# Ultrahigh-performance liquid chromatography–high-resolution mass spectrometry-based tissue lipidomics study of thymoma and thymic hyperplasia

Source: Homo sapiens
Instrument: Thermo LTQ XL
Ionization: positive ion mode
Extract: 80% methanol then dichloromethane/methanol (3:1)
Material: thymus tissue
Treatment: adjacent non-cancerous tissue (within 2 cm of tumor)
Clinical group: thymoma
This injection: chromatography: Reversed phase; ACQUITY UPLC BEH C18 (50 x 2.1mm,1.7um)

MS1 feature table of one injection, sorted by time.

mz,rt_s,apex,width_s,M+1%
561.532,74,4.0e3,5,-
270.242,74,3.7e3,15,-
398.247,74,3.5e3,8,-
274.268,74,2.9e3,5,-
431.157,74,2.9e3,5,-
327.336,75,5.3e4,6,11
428.408,75,2.4e4,6,-
458.304,75,2.0e4,5,14
530.381,75,1.1e4,5,21
538.536,75,1.1e4,8,-
366.230,75,1.1e4,6,-
532.225,75,9.3e3,5,-
196.764,75,7.9e3,9,-
623.527,75,7.9e3,4,-
444.361,75,7.2e3,5,-
665.575,75,6.8e3,4,-
513.385,75,6.3e3,5,-
438.239,75,4.8e3,4,-
272.222,75,3.4e3,13,-
502.350,76,1.4e4,6,22
1008.735,76,6.4e3,5,-
694.462,76,6.3e3,7,-
1052.763,76,5.1e3,8,-
411.251,76,4.8e3,4,-
804.535,76,4.3e3,13,53
798.484,76,4.2e3,7,-
704.498,76,4.2e3,7,-
491.372,76,3.8e3,4,-
648.420,76,3.6e3,7,-
664.416,76,3.5e3,10,-
813.497,76,3.3e3,8,-
917.783,77,5.1e4,6,51
682.518,77,2.7e4,6,38
303.308,77,1.3e4,19,-
585.530,77,9.8e3,8,37
376.317,77,8.0e3,6,-
437.191,77,7.7e3,6,-
488.392,77,7.4e3,11,-
580.359,77,6.3e3,8,-
258.279,77,5.9e3,11,-
770.491,77,5.4e3,7,-
964.713,77,5.0e3,6,-
236.167,77,3.6e3,10,-
374.301,77,3.5e3,7,-
674.436,77,3.4e3,6,-
693.477,77,3.1e3,5,-
966.788,78,2.5e4,5,51
690.529,78,1.9e4,5,-
634.535,78,1.2e4,4,-
105.042,78,1.2e4,5,-
612.553,78,7.2e3,5,-
534.353,78,5.7e3,9,-
696.506,78,5.3e3,7,-
122.080,78,4.5e3,7,-
1036.750,78,4.4e3,4,-
1082.757,78,4.0e3,5,-
988.769,78,3.7e3,6,-
786.525,78,3.5e3,13,-
589.564,78,2.7e3,6,-
353.265,79,6.1e4,5,12
348.310,79,5.9e4,5,11
386.325,79,5.4e4,5,14
686.571,79,3.8e4,6,29
707.499,79,2.6e4,6,31
173.132,79,1.7e4,6,-
549.316,79,1.7e4,6,22
415.235,79,1.4e4,7,23
331.283,79,9.7e3,5,-
424.280,79,9.2e3,5,-
196.761,79,8.3e3,8,-
745.510,79,7.5e3,5,-
227.164,79,6.8e3,7,-
308.294,79,6.4e3,6,-
916.752,79,6.1e3,4,-
406.327,79,5.8e3,7,-
313.273,79,5.5e3,6,-
688.451,79,4.9e3,7,-
667.596,79,4.9e3,8,-
191.142,79,4.7e3,9,-
1198.020,79,4.7e3,5,89
294.279,79,4.2e3,9,-
226.180,79,4.2e3,10,-
769.469,79,4.0e3,5,-
706.506,79,3.9e3,5,-
209.153,79,3.9e3,12,-
429.310,79,3.5e3,12,-
636.512,79,3.4e3,6,-
469.360,79,3.2e3,6,-
347.314,79,2.9e3,8,-
1013.795,79,2.8e3,4,-
830.550,79,2.8e3,28,-
401.247,80,6.4e4,7,13
356.351,80,3.6e4,6,17
461.304,80,3.0e4,7,18
527.334,80,2.7e4,10,23
364.341,80,1.8e4,10,16
535.225,80,8.1e3,8,-
296.294,80,7.7e3,8,-
447.252,80,7.5e3,7,-
198.653,80,6.3e3,13,-
876.658,80,6.3e3,6,68
664.452,80,5.1e3,6,-
340.393,80,4.8e3,6,-
920.686,80,4.3e3,5,72
753.503,80,4.2e3,7,-
801.486,80,4.2e3,5,-
942.633,80,4.0e3,20,-
794.600,80,3.7e3,13,-
392.372,80,3.5e3,8,-
901.621,80,3.5e3,4,147
163.148,80,3.4e3,10,-
828.536,80,3.3e3,11,-
166.086,80,3.0e3,24,-
296.258,80,2.8e3,24,-
650.532,80,2.8e3,4,-
635.480,80,2.8e3,4,-
714.602,81,3.0e4,7,37
713.605,81,5.6e3,7,-
426.311,81,5.4e3,5,-
608.390,81,5.0e3,7,-
592.417,81,3.9e3,6,90
577.272,81,3.8e3,12,-
480.333,81,3.5e3,22,75
607.093,81,3.4e3,8,140
488.371,82,1.2e4,6,35
546.434,82,7.0e3,6,-
879.609,82,3.7e3,7,128
532.227,82,3.4e3,8,-
320.315,84,1.4e4,5,-
857.596,84,7.0e3,5,62
832.632,84,6.7e3,5,47
563.066,84,4.9e3,5,100
577.742,84,4.0e3,4,150
469.233,84,3.5e3,13,-
502.345,84,3.3e3,12,74
429.403,85,2.2e4,25,26
615.580,85,7.2e3,9,43
316.308,85,6.2e3,5,50
835.583,85,5.7e3,9,114
348.346,85,4.3e3,5,-
458.319,85,3.4e3,11,-
350.304,85,3.1e3,9,-
548.391,86,5.5e3,6,77
788.605,86,5.5e3,7,50
606.507,87,2.5e4,7,36
678.466,87,1.4e4,9,40
813.569,87,9.9e3,8,72
174.160,88,7.0e4,33,-
351.336,88,1.5e4,9,17
791.557,88,1.3e4,9,67
426.465,88,1.1e4,7,18
558.434,88,1.1e4,8,31
519.041,88,3.6e3,7,79
470.324,88,2.9e3,4,-
379.367,89,6.4e4,9,14
769.544,89,1.7e4,8,84
744.580,89,6.6e3,7,27
533.715,89,5.0e3,7,65
510.389,89,3.9e3,8,-
180.080,89,3.6e3,32,-
130.158,90,3.4e4,38,-
747.530,90,2.2e4,7,68
466.326,90,6.5e3,6,-
196.765,90,5.6e3,15,-
102.128,90,4.1e3,10,-
186.043,91,4.5e4,88,-
104.106,91,2.1e4,35,-
125.986,91,1.5e4,40,-
700.553,91,5.3e3,7,35
444.322,91,5.2e3,6,-
852.592,91,3.7e3,10,49
725.518,92,3.1e4,7,57
143.154,92,1.6e4,19,-
632.522,92,8.8e3,8,33
145.169,94,6.5e4,69,-
836.597,94,1.2e4,9,39
384.934,94,6.8e3,23,-
221.060,94,6.3e3,35,-
256.175,94,4.9e3,16,-
703.505,95,3.4e4,7,59
656.528,95,6.0e3,7,35
806.550,96,1.4e4,13,41
395.398,96,4.8e3,8,-
834.581,96,4.1e3,10,-
681.492,97,3.5e4,7,71
367.367,97,1.9e4,7,15
103.122,97,1.1e4,34,-
338.340,97,5.9e3,6,-
612.502,97,5.7e3,7,23
486.355,97,4.5e3,5,-
965.973,97,3.5e3,9,-
115.122,98,6.5e4,23,-
111.091,98,5.7e4,51,-
560.391,98,6.3e3,6,33
150.112,98,4.4e3,16,-
259.965,98,3.8e3,34,-
171.991,98,3.4e3,52,-
659.479,99,3.8e4,7,63
125.107,99,2.5e4,46,-
324.216,101,2.2e4,19,-
414.356,101,4.0e3,7,-
111.055,101,3.5e3,31,-
378.999,101,3.4e3,22,-
637.466,102,3.7e4,7,52
240.180,102,5.7e3,22,-
196.760,102,4.5e3,6,-
568.475,102,4.4e3,6,-
596.407,102,2.8e3,8,52
500.465,103,4.1e4,6,23
486.392,103,1.5e4,6,26
478.408,103,3.6e3,7,-
158.117,103,3.5e3,12,-
442.342,103,3.0e3,6,-
423.323,103,2.8e3,8,-
167.012,104,4.9e4,91,-
615.453,104,2.9e4,7,54
790.556,104,1.9e4,10,46
470.361,104,1.7e4,7,21
788.541,104,1.6e4,8,41
425.303,104,6.3e3,15,-
498.391,104,5.0e3,8,30
441.334,104,3.6e3,7,-
387.267,105,8.2e3,7,-
461.188,105,7.4e3,8,-
540.423,105,6.3e3,8,24
450.376,105,3.4e3,7,-
816.571,105,3.2e3,14,47
521.245,105,3.0e3,7,-
671.422,105,2.9e3,5,-
508.433,105,2.7e3,7,-
567.580,106,4.8e4,5,22
447.324,106,2.3e4,7,16
151.096,106,9.5e3,34,-
329.351,106,3.7e3,8,-
524.449,106,3.7e3,7,-
593.440,107,2.2e4,9,53
301.321,107,7.2e3,6,-
1168.845,107,4.6e3,8,87
174.160,109,6.8e4,6,-
619.611,109,4.3e4,6,27
355.367,109,1.6e4,7,12
327.336,109,1.5e4,7,14
460.319,109,3.7e3,8,-
1124.819,110,3.9e3,9,50
473.339,110,3.3e3,8,-
486.334,110,3.1e3,7,-
413.265,111,3.4e4,7,15
522.202,111,2.0e4,7,21
571.426,111,2.0e4,8,56
456.424,111,7.6e3,9,26
196.765,111,5.4e3,14,-
429.239,111,4.9e3,7,-
261.148,111,3.0e3,7,-
492.402,111,2.8e3,8,-
550.444,111,2.8e3,10,31
798.584,112,4.9e3,6,73
480.366,112,2.8e3,8,-
464.371,113,3.6e4,8,20
549.414,113,2.0e4,8,62
550.233,113,3.0e3,8,-
1080.794,114,5.5e3,7,47
459.413,114,4.3e3,7,-
484.397,114,3.5e3,7,-
196.767,115,5.1e3,7,-
198.652,115,4.3e3,19,-
436.359,115,3.2e3,4,-
527.400,116,1.2e4,9,67
456.460,116,3.9e3,6,-
353.352,118,4.4e4,7,12
645.627,118,2.7e4,7,39
1036.767,118,5.8e3,9,66
198.650,118,3.2e3,24,-
416.371,119,6.4e3,11,-
388.340,119,4.0e3,9,23
123.055,120,3.8e4,133,-
371.314,120,4.4e3,8,-
358.306,120,3.1e3,7,-
489.335,121,5.0e4,8,15
747.588,121,1.8e4,6,48
443.266,121,1.2e4,10,26
475.282,121,8.3e3,10,21
381.296,121,7.1e3,6,-
857.547,121,6.4e3,8,47
809.566,121,5.0e3,7,52
746.591,121,4.5e3,6,-
430.368,121,3.7e3,9,-
1009.536,121,3.1e3,7,-
1099.886,121,3.0e3,6,-
742.634,122,6.0e4,8,34
376.341,122,2.9e4,8,14
769.668,122,2.8e4,9,-
563.256,122,1.5e4,11,18
741.636,122,1.4e4,7,-
763.561,122,1.2e4,7,44
505.387,122,1.0e4,9,67
992.741,122,9.6e3,8,50
788.674,122,8.1e3,9,42
497.264,122,6.7e3,10,24
801.573,122,5.0e3,7,43
605.302,122,4.6e3,10,36
814.556,122,4.6e3,10,45
488.392,122,4.2e3,17,31
273.493,122,4.2e3,18,-
879.529,122,3.4e3,8,51
236.167,122,3.3e3,10,-
359.314,122,3.2e3,9,-
585.237,122,3.1e3,17,-
903.554,122,3.1e3,7,-
682.360,122,3.0e3,17,38
404.372,122,2.9e3,9,-
168.122,123,1.0e4,91,-
794.611,123,2.9e3,27,-
760.643,123,2.8e3,7,-
368.424,124,4.3e4,8,14
948.716,124,1.2e4,8,46
170.066,124,3.1e3,8,-
504.404,126,1.1e4,8,18
483.374,126,6.1e3,10,82
506.418,127,4.1e3,14,24
713.543,127,3.2e3,9,66
184.180,128,1.5e4,49,10
104.070,129,2.3e4,363,-
112.075,129,6.5e3,64,-
123.091,129,4.6e3,74,-
461.361,129,3.9e3,6,-
115.122,130,6.7e4,16,-
111.091,130,6.5e4,24,-
904.689,130,1.3e4,9,42
907.256,130,2.8e3,60,73
195.122,131,1.6e4,90,-
478.175,131,3.8e3,8,-
184.073,133,6.5e3,53,-
860.663,134,1.2e4,8,46
240.180,134,8.8e3,9,-
109.075,134,6.3e3,60,-
196.767,134,6.0e3,22,-
198.655,134,3.3e3,28,-
832.236,134,3.0e3,38,-
117.138,135,3.6e4,78,-
487.037,135,3.1e3,43,-
132.137,137,3.6e3,33,-
566.174,138,6.5e4,7,24
137.045,138,9.0e3,61,-
528.496,138,5.1e3,11,-
521.115,138,5.1e3,11,31
816.637,140,9.0e3,9,44
307.054,140,2.8e3,31,-
132.101,142,7.0e4,6,-
382.285,142,1.9e4,7,17
325.219,142,3.5e3,32,-
115.122,143,6.7e4,13,-
660.423,143,1.8e4,9,51
632.391,143,1.2e4,9,33
534.367,143,4.4e3,8,32
312.016,143,3.9e3,50,-
772.611,144,9.6e3,9,47
504.358,144,6.6e3,8,32
294.981,144,5.8e3,41,-
550.141,144,4.7e3,11,-
804.615,144,3.4e3,14,57
210.196,144,2.9e3,25,-
702.212,145,5.3e4,8,45
730.242,145,3.0e4,9,45
125.107,147,2.4e4,46,-
132.101,148,7.1e4,15,-
259.965,148,3.5e3,18,-
144.138,148,2.9e3,32,-
114.091,149,1.4e4,91,-
196.760,149,4.7e3,15,-
760.589,149,3.8e3,14,52
906.255,149,3.0e3,112,-
115.122,150,6.9e4,11,-
728.584,150,9.2e3,9,39
146.173,150,3.5e3,17,-
196.154,151,6.8e3,44,-
384.934,153,9.6e3,45,-
223.148,153,6.1e3,93,-
455.429,153,5.5e3,8,-
410.372,153,4.7e3,9,26
250.955,154,6.5e4,52,-
157.133,154,9.5e3,46,-
111.091,155,6.3e4,8,-
145.169,155,6.0e4,8,-
139.122,155,3.0e4,91,4
143.154,155,1.7e4,46,-
530.345,155,1.4e4,48,-
182.165,155,6.6e3,48,-
716.563,155,5.2e3,19,-
378.999,155,3.8e3,46,-
116.143,156,3.2e4,49,-
684.559,156,1.1e4,8,29
212.149,156,6.8e3,89,-
196.757,156,5.2e3,8,-
356.939,156,4.7e3,46,-
251.143,157,7.6e3,93,-
430.406,157,5.7e3,38,-
159.149,157,5.4e3,48,-
116.106,158,1.9e4,91,-
267.982,158,1.8e4,49,-
185.164,158,7.2e3,52,-
